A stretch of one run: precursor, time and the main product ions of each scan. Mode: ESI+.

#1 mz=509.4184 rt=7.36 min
              Mass relative abundance
           71.0877                 12
           85.1029                 21
           87.0457                  5
           89.0621                 87
           90.0668                  5
           99.1188                  5
          111.1204                  6
          113.1365                  5
          117.0949                  4
          127.1524                  6
          133.0896                100
          134.0926                  7
          177.1173                 42
          274.1874                  8
          283.1820                  7
          289.1708                  6
          296.2022                  6
          327.2074                  7

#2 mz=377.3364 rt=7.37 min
              Mass relative abundance
           71.0879                 33
           85.1039                 37
           89.0623                100
           90.0658                  5
           97.1043                  4
           99.1200                  5
          105.0360                  4
          107.0726                  6
          111.1174                  4
          133.0895                 56
          149.0646                  4
          151.1009                 16
          177.1167                 16
          195.1273                 42
          373.2346                  5

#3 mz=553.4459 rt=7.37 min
              Mass relative abundance
           71.0879                  6
           85.1038                 19
           89.0624                 73
           99.1189                  6
          113.1339                  4
          117.0949                  4
          127.1516                  8
          133.0896                100
          134.0929                  8
          177.1174                 38
          183.2164                  6
          221.1422                  4
          318.2160                  8
          371.2370                  8

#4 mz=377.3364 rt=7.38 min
              Mass relative abundance
           71.0872                 24
           83.0883                  7
           85.1038                 39
           89.0621                100
           99.1196                  6
          107.0735                  5
          133.0894                 58
          149.0634                  8
          151.0997                 17
          177.1164                 12
          195.1293                 43

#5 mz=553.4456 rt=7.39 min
              Mass relative abundance
           71.0877                  9
           85.1039                 20
           87.0472                  5
           89.0622                 75
           90.0657                  6
           99.1200                  4
          117.0935                  5
          133.0899                100
          134.0924                  7
          177.1174                 47
          183.2153                  9
          221.1442                  5
          296.2017                  5
          327.2112                  6
          371.2369                  9

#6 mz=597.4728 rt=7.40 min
              Mass relative abundance
           71.0864                  6
           85.1038                 16
           89.0624                 71
           99.1193                  6
          117.0946                  5
          127.1521                  4
          133.0896                100
          134.0933                  6
          177.1174                 44
          183.2152                  9
          221.1451                  7
          315.2969                  4
          318.2151                  5
          340.2321                  4
          362.2403                  9
          371.2386                  5
          384.2537                  7
          415.2664                  7

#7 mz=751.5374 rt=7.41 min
              Mass relative abundance
          751.5377                100

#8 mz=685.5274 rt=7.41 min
              Mass relative abundance
           71.0886                  5
           85.1033                 11
           87.0468                  6
           89.0623                 56
           99.1202                  7
          113.1353                  5
          117.0946                  7
          127.1519                  7
          133.0896                100
          134.0930                  8
          177.1170                 44
          178.1194                  5
          183.2167                 15
          221.1450                  7
          271.2707                  5
          362.2417                  6
          384.2567                  6
          503.3189                  4

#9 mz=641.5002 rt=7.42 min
              Mass relative abundance
           71.0871                  5
           85.1035                 13
           87.0465                  5
           89.0623                 61
          113.1353                  7
          117.0948                  9
          127.1517                  8
          133.0897                100
          134.0929                  8
          141.1685                  6
          177.1175                 46
          178.1203                  5
          183.2155                 13
          221.1439                  6
          271.2706                  5
          325.2076                 14
          337.1126                 12
          362.2426                  5

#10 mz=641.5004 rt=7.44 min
              Mass relative abundance
           71.0886                  6
           85.1036                 15
           89.0625                 73
           99.1200                  5
          113.1354                  6
          117.0941                  8
          127.1515                  8
          133.0896                100
          134.0942                  6
          177.1172                 41
          178.1215                  5
          183.2159                 10
          221.1437                  5
          271.2699                  5
          325.2071                 13
          337.1134                  9
          340.2290                  8
          459.2918                  5

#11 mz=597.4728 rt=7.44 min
              Mass relative abundance
           71.0884                  7
           85.1034                 16
           87.0456                  6
           89.0624                 75
           99.1200                  5
          113.1357                  6
          117.0942                  5
          127.1516                  7
          133.0897                100
          134.0925                  7
          141.1680                  6
          177.1174                 42
          178.1204                  5
          183.2175                 12
          221.1448                  7
          318.2124                  6
          362.2437                  8
          415.2655                  7

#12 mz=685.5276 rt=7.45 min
              Mass relative abundance
           71.0882                  6
           85.1032                 13
           87.0462                  6
           89.0622                 62
           99.1195                  6
          113.1363                  5
          117.0935                 10
          127.1520                  5
          133.0897                100
          134.0941                  7
          177.1171                 44
          183.2162                 16
          221.1447                  8
          227.2434                  5
          271.2705                  5
          362.2451                  5
          384.2587                  5
          651.3920                  6

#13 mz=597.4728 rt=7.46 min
              Mass relative abundance
           71.0879                  8
           85.1036                 16
           89.0621                 78
           99.1190                  5
          113.1356                  6
          117.0937                  6
          127.1513                  6
          133.0898                100
          134.0930                  5
          177.1173                 41
          178.1204                  4
          183.2153                 12
          221.1460                  9
          318.2163                  6
          340.2320                  5
          362.2440                  5
          384.2546                  8
          415.2625                  5

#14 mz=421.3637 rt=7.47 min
              Mass relative abundance
          134.9882                  9
          152.9993                 42
          162.9838                 31
          180.9949                100
          199.0059                 18
          237.0593                  5

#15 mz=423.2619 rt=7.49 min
              Mass relative abundance
          134.9879                  9
          152.9991                 42
          162.9837                 33
          180.9947                100
          181.9978                  4
          199.0058                 17
          237.0587                  4

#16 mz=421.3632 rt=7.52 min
              Mass relative abundance
           89.0621                  8
          133.0891                  6
          134.9877                  9
          152.9989                 47
          162.9834                 33
          180.9945                100
          199.0057                 17
          237.0586                  4

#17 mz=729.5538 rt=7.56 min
              Mass relative abundance
           85.1041                 11
           87.0476                  5
           89.0620                 58
          117.0935                  9
          127.1521                  5
          131.0740                  8
          133.0893                100
          134.0935                  7
          175.1016                  5
          177.1169                 44
          178.1194                  6
          183.2146                 16
          221.1418                  9
          271.2715                  7
          315.2943                  5
          663.4798                  6
          680.4518                  6
          695.4189                 11

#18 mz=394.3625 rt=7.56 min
              Mass relative abundance
           71.0873                 16
           85.1038                 18
           89.0620                100
           99.1207                  8
          111.1192                  6
          131.0891                  7
          133.0898                 93
          147.1195                  9
          151.1005                 34
          152.1024                  8
          159.1194                 11
          177.1173                 21
          195.1271                 61
          196.1336                  6
          230.1593                  8
          233.0771                  7
          377.3361                  8
          391.7586                  9

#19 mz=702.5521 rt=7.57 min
              Mass relative abundance
           71.0874                  5
           85.1034                 10
           89.0623                 57
          113.1349                  7
          117.0932                  6
          127.1510                  6
          133.0893                100
          134.0927                  6
          177.1167                 51
          183.2151                 23
          221.1435                 12
          265.1704                  5
          271.2700                  8
          315.2977                  8
          503.3173                 11
          685.5256                 21
          686.5299                  6
          702.5527                 32

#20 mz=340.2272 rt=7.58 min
              Mass relative abundance
          105.0369                 42
          161.0691                 15
          163.0313                  7
          163.0787                 35
          181.0450                 10
          183.0831                  9
          207.0594                 25
          227.1104                  7
          233.0743                 15
          249.1253                  8
          251.0867                 33
          277.1018                 21
          298.2823                  6
          318.2168                 11
          318.7166                  6
          321.1334                  8
          338.1161                  6
          340.2270                100

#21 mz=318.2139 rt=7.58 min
              Mass relative abundance
          105.0372                 10
          149.0642                 25
          150.0672                 28
          161.0697                 25
          163.0320                 18
          181.0456                 10
          183.0822                 21
          189.0489                 11
          205.0972                 12
          207.0580                 28
          225.0716                 10
          227.1095                 17
          233.0751                 16
          251.0861                 51
          277.1007                 20
          296.1987                  7
          296.7047                  5
          318.2134                100

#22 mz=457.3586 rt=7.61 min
              Mass relative abundance
          119.0890                  1
          133.1051                  1
          135.1206                  1
          163.1511                  1
          189.1681                  4
          207.1796                  8
          208.1829                  2
          215.1481                  2
          229.1644                  7
          230.1670                  1
          231.1790                  1
          233.1598                  6
          247.1746                  3
          399.3154                  2
          437.3499                  4
          438.3527                  2
          455.3601                  6
          457.3590                100

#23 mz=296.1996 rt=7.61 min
              Mass relative abundance
          119.0046                  6
          137.0171                  9
          139.0539                 17
          145.0203                 11
          148.0609                  9
          161.0690                 41
          163.0326                 26
          181.0409                 19
          183.0819                 32
          189.0479                 17
          205.0966                 36
          207.0605                 61
          225.0702                 20
          233.0746                 28
          251.0871                 64
          274.1849                  6
          277.1016                 39
          296.2009                100

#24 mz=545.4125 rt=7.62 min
              Mass relative abundance
          227.1357                  1
          318.2116                  1
          487.3712                  1
          488.3745                  1
          503.3376                  1
          543.4022                  2
          545.4128                100

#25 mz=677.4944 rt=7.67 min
              Mass relative abundance
          133.0890                  1
          184.0786                  1
          337.1125                  6
          338.1150                  1
          355.2904                  1
          365.1446                 12
          366.1512                  2
          675.4855                  1
          677.4946                100

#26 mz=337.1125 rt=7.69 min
              Mass relative abundance
          161.0681                  4
          183.0847                  5
          207.0588                  8
          233.0742                  5
          251.0876                  9
          318.2137                  5
          337.1131                100

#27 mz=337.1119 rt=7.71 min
              Mass relative abundance
          197.0202                  5
          207.0548                  3
          215.0304                  5
          277.1016                  6
          335.1916                  8
          337.1116                100

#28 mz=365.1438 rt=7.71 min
              Mass relative abundance
          207.0586                  6
          243.1052                  5
          365.1449                100

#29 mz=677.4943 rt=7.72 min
              Mass relative abundance
          337.1110                 13
          338.1165                  2
          365.1442                 28
          366.1463                  4
          677.4942                100

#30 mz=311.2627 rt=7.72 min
              Mass relative abundance
           81.0715                  7
           85.1035                  5
           95.0877                  7
           97.0674                  5
           97.1023                  5
          105.0362                 55
          107.0898                  6
          109.1056                  5
          121.1057                  7
          125.0933                  5
          133.1041                  7
          135.1174                  9
          149.0642                100
          303.1885                  5
          304.1950                  5
          311.2640                 25

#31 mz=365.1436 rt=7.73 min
              Mass relative abundance
           89.0614                  8
           95.0875                  5
          105.0354                  9
          197.0170                  5
          231.0607                  5
          365.1433                100

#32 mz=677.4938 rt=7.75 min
              Mass relative abundance
          337.1122                 20
          338.1136                  4
          365.1427                 38
          366.1476                  6
          675.4777                  2
          677.4950                100

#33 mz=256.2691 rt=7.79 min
              Mass relative abundance
           88.0777                 11
           97.0677                  2
          102.0932                  8
          114.0933                  2
          116.1088                  4
          130.1258                  3
          144.1447                  4
          172.1734                  3
          173.2054                  2
          181.0388                  2
          186.1877                  3
          207.0569                  3
          256.2689                100

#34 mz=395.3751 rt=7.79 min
              Mass relative abundance
           81.0717                 20
           95.0884                 34
          105.0722                 32
          107.0867                 24
          109.1036                 13
          119.0877                 15
          131.0880                 30
          133.1039                 41
          135.1191                 13
          145.1045                 99
          147.1215                 43
          157.1036                 23
          159.1208                100
          173.1360                 25
          195.1263                 21
          199.1530                 13
          213.1667                 20
          395.3756                 74

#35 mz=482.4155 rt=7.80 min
              Mass relative abundance
           85.1029                 17
           89.0620                 58
          123.1182                 11
          133.0888                100
          144.0779                 11
          147.1211                 11
          177.1156                 26
          178.1184                 11
          223.0682                 16
          225.0686                 11
          283.1793                 32
          299.0676                 29
          439.3320                 16
          469.3462                 13
          479.3253                 44
          479.8195                 14
          480.2864                 13
          480.3297                 22

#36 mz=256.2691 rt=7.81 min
              Mass relative abundance
           88.0770                 13
          102.0933                  9
          130.1290                  4
          158.1569                  3
          172.1724                  3
          256.2693                100

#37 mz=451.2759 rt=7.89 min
              Mass relative abundance
           85.1048                  9
           89.0619                 17
          119.0873                  7
          133.0913                 18
          175.1158                  5
          187.1534                  6
          205.1625                 11
          233.1588                 10
          239.1532                 10
          245.2289                  6
          325.2991                  5
          383.3320                  9
          395.2116                  9
          425.3516                  6
          448.3275                  6
          449.2858                  7
          449.3251                 15
          451.2762                100

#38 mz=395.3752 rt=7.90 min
              Mass relative abundance
           81.0720                 18
           95.0874                 26
          105.0721                 28
          107.0882                 17
          109.1036                 18
          131.0882                 28
          133.1037                 44
          135.1201                 14
          145.1045                100
          147.1199                 44
          157.1045                 22
          159.1208                 82
          161.1365                 19
          173.1358                 21
          185.1367                 15
          199.1528                 18
          213.1692                 15
          395.3760                 65

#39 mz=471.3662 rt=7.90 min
              Mass relative abundance
          107.0877                 16
          109.1050                  9
          119.0914                 10
          133.1064                 10
          135.1187                 17
          137.1360                  9
          147.1209                  9
          163.1515                 11
          189.1150                 10
          367.2997                  9
          383.3393                 38
          384.3438                 17
          425.3504                 28
          426.3492                 17
          435.3387                 12
          453.3434                100
          454.3498                 48
          469.3517                 20

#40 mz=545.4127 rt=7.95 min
              Mass relative abundance
          117.0945                  1
          133.0869                  1
          135.1245                  1
          149.0634                  1
          165.0943                  1
          209.1218                  1
          227.1328                  1
          245.0812                  1
          337.1117                  4
          338.1200                  1
          447.3015                  1
          457.2357                  1
          505.3420                  1
          543.3989                  1
          545.4128                100

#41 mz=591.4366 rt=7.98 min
              Mass relative abundance
          411.3703                100
          412.3734                 27
          413.3776                  4
          589.4389                 61
          591.4415                  4

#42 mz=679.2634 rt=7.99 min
              Mass relative abundance
          337.1114                 48
          338.1154                  9
          365.1427                100
          366.1465                 25
          677.4923                 87

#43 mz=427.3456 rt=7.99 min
              Mass relative abundance
           95.0866                  3
          109.1022                  3
          121.1032                  2
          135.1187                  5
          149.1355                  3
          162.9842                  2
          163.1554                  2
          243.1824                  2
          259.2104                  3
          273.2274                  4
          311.2973                  5
          381.2631                  2
          381.3211                 30
          382.3255                  8
          409.3083                  2
          411.3727                  2
          425.3366                  4
          427.3444                100

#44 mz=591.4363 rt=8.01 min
              Mass relative abundance
          411.3703                100
          412.3731                 31
          413.3778                  5
          589.4397                 33

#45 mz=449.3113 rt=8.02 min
              Mass relative abundance
           89.0614                  2
          133.0859                  3
          133.1041                  2
          362.2655                  2
          446.3375                  2
          447.3122                  5
          447.3586                  2
          449.3113                100

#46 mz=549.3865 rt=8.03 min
              Mass relative abundance
          171.0648                  1
          233.0884                  1
          337.1142                  5
          338.1158                  1
          381.1919                  1
          421.2251                  1
          494.0089                  1
          545.4157                  1
          546.4170                 13
          546.4970                  1
          547.3685                  6
          547.4181                  5
          547.5009                  1
          549.3870                100

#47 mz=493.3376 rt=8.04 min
              Mass relative abundance
           89.0628                  5
          133.0879                  5
          135.1199                  1
          283.1808                  2
          337.2306                  1
          439.2069                  3
          449.3112                  4
          449.3469                  3
          450.3178                  2
          477.3439                  1
          491.3396                  7
          493.3383                100

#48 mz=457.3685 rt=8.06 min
              Mass relative abundance
          121.1035                  4
          175.1521                  4
          189.1685                  5
          403.3450                  5
          421.3545                 46
          422.3574                 13
          437.3488                 12
          438.3524                  6
          439.3636                 12
          440.3674                  6
          455.3604                100

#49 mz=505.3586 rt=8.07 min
              Mass relative abundance
           89.0612                  1
          111.0466                  1
          156.0781                  1
          209.1228                  1
          285.1751                  1
          337.1696                  2
          377.1953                  1
          501.3862                  1
          502.3874                 16
          503.3013                  1
          503.3499                  4
          503.3908                  6
          505.3584                100

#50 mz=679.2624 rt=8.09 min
              Mass relative abundance
          337.1097                 50
          338.1154                  9
          365.1420                100
          366.1453                 19
          677.4359                  4
          677.4924                 18

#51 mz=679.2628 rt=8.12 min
              Mass relative abundance
          337.1102                 48
          338.1132                 10
          365.1423                100
          366.1461                 19
          677.4912                  7

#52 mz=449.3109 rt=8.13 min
              Mass relative abundance
           89.0607                  6
          133.0875                  4
          135.1211                  4
          149.0632                  4
          389.3537                  4
          405.3207                  4
          447.2773                  4
          447.3137                  6
          449.3113                100

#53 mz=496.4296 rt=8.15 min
              Mass relative abundance
           89.0613                 22
          145.1063                 11
          177.1169                 18
          187.1509                 14
          429.3391                 13
          441.2155                 22
          443.3606                 12
          493.3390                100
          494.3419                 33
          494.5751                 43

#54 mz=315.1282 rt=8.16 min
              Mass relative abundance
          105.0354                 36
          106.0399                  4
          149.0623                100
          150.0666                 12

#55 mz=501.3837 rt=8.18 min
              Mass relative abundance
          283.0340                  3
          337.1696                  2
          365.1426                  3
          441.2181                  3
          498.2832                  6
          499.3645                  6
          501.3838                100

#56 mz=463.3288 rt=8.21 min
              Mass relative abundance
          107.0872                  6
          111.1180                  4
          133.1021                  4
          145.1030                  5
          337.1142                  4
          461.3307                 48
          463.3267                100

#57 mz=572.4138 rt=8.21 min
              Mass relative abundance
           89.0609                  6
          133.0880                  9
          149.0611                  5
          261.1155                 17
          293.2160                  5
          337.1073                 47
          338.1146                  6
          365.1464                 15
          447.3042                  6
          563.3702                  5
          569.3430                  7
          569.4126                100
          570.2554                  5
          570.4120                 63

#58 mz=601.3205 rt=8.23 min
              Mass relative abundance
          177.0313                  3
          179.0716                 10
          259.0388                 15
          315.1027                 37
          316.1054                  5
          443.1872                  3
          471.1836                  9
          472.1853                  2
          499.2512                 11
          500.2566                  2
          501.2652                  5
          527.2469                 15
          528.2506                  4
          545.2581                 16
          546.2590                  4
          599.4202                  3
          599.4614                  2
          601.3209                100

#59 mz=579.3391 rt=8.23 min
              Mass relative abundance
          152.9981                  7
          162.9820                  7
          180.9930                 44
          199.0032                  9
          216.9944                  7
          219.0089                  9
          235.0040                 34
          237.0556                  8
          244.9895                 20
          262.9998                100
          264.0029                 10
          281.0110                  5
          319.0634                 15
          375.1289                  7
          393.1361                  5
          449.2000                  6

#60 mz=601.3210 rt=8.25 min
              Mass relative abundance
          177.0325                  2
          179.0710                 11
          259.0390                 14
          315.1024                 35
          316.1065                  5
          427.1921                  2
          443.1877                  4
          445.2067                  2
          471.1828                  9
          472.1866                  2
          499.2501                 10
          500.2536                  3
          501.2679                  4
          527.2468                 14
          528.2508                  4
          545.2571                 15
          546.2607                  5
          601.3211                100

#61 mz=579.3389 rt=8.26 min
              Mass relative abundance
          152.9979                  7
          162.9825                  9
          180.9929                 47
          199.0032                  8
          216.9931                  8
          219.0096                  9
          235.0045                 36
          237.0573                  9
          244.9884                 20
          262.9999                100
          264.0040                 11
          281.0106                  4
          319.0632                 15
          375.1271                  5
          393.1376                  5
          449.2016                 10

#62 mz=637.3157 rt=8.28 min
              Mass relative abundance
          147.1190                  6
          337.0292                 23
          393.0937                 33
          394.0971                  5
          469.1235                  5
          525.1887                 28
          526.1913                  7
          581.2523                100
          582.2559                 35
          583.2571                  6
          637.3157                 41

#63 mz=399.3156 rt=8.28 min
              Mass relative abundance
          147.1197                  6
          163.1195                  5
          311.3039                  7
          397.2966                  6
          397.3315                  5
          399.3147                100

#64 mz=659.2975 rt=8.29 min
              Mass relative abundance
           89.0600                  2
          133.0860                  1
          177.1161                  1
          582.2608                  1
          583.2545                  2
          601.3215                  2
          639.3290                  1
          656.4393                  2
          657.3697                  1
          657.4640                 23
          659.2969                100

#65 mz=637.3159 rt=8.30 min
              Mass relative abundance
          147.1193                  9
          239.0513                  4
          337.0291                 28
          393.0928                 35
          394.0957                  7
          469.1261                  6
          525.1885                 33
          526.1912                  9
          581.2523                100
          582.2562                 32
          583.2578                  6
          637.3152                 38

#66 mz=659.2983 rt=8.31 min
              Mass relative abundance
          133.0883                  2
          177.1199                  1
          359.2100                  1
          391.1685                  1
          583.2501                  1
          639.3231                  2
          656.4464                  1
          657.4653                 24
          659.2980                100

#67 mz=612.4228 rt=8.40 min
              Mass relative abundance
          175.1483                  3
          189.1677                  3
          233.1592                  2
          269.1436                  2
          283.2732                  7
          284.2679                  2
          313.2026                  2
          315.0994                  4
          317.1750                  4
          337.1071                  3
          389.1719                  2
          543.2414                  4
          563.3849                  3
          608.9289                  3
          609.3411                 12
          609.4359                  7
          610.4309                  4
          612.4234                100

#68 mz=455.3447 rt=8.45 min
              Mass relative abundance
          109.1026                  4
          121.1046                  3
          123.1159                  3
          135.1212                  3
          137.1367                  3
          140.0686                  3
          149.1365                  4
          177.0579                  3
          235.1746                  3
          257.2308                  3
          299.2034                  3
          407.3402                  6
          435.3291                  4
          437.3580                 15
          438.3510                  7
          452.5295                  3
          453.3417                 17
          455.3425                100

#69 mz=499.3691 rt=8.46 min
              Mass relative abundance
          215.1324                  3
          496.3354                  4
          497.2924                  5
          497.3436                  4
          497.3919                 19
          499.3666                100

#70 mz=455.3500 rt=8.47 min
              Mass relative abundance
          109.1004                 18
          119.0904                 22
          121.1037                 31
          123.1185                 25
          147.1188                 21
          149.0619                 28
          149.1360                 39
          163.1527                 20
          173.1380                 18
          185.1378                 17
          203.1855                 18
          368.2706                 18
          435.3327                 40
          437.3463                100
          438.3507                 18
          439.3646                 20
          452.5343                 28
          453.3443                 48

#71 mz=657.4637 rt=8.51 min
              Mass relative abundance
          133.0877                  3
          227.1353                  2
          311.2939                  2
          337.1158                  3
          338.1118                  4
          339.1154                  3
          340.1176                  2
          654.4232                  2
          654.4882                  2
          655.4213                  6
          657.4649                100

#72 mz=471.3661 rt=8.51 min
              Mass relative abundance
           95.0894                  5
          105.0344                  4
          107.0874                  7
          109.1026                  6
          121.1032                 10
          135.1192                  7
          149.1378                  5
          191.1815                  7
          199.1517                  4
          217.1288                  4
          219.1403                  4
          251.0467                  4
          363.1772                 11
          425.3474                  9
          455.3563                  6
          469.3341                  5
          469.3716                 19
          471.3712                100

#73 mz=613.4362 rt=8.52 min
              Mass relative abundance
          133.0882                  3
          173.1200                  1
          317.1770                  3
          337.1106                  2
          427.3622                  3
          610.3528                  3
          610.4202                  2
          611.4151                 21
          611.9178                 13
          613.4362                100

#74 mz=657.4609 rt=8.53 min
              Mass relative abundance
          133.0883                  6
          227.1308                  7
          337.1098                  4
          338.1108                  5
          339.1193                  4
          655.4549                  7
          657.4623                100

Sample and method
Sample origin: Homo sapiens
Mass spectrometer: maXis
Preparation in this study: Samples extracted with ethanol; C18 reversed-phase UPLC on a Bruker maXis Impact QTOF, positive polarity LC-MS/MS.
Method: C18 RP-UPLC maXis Impact positive mode
Material: oral cavity swab
Clinical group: healthy late preterm infant
Tags: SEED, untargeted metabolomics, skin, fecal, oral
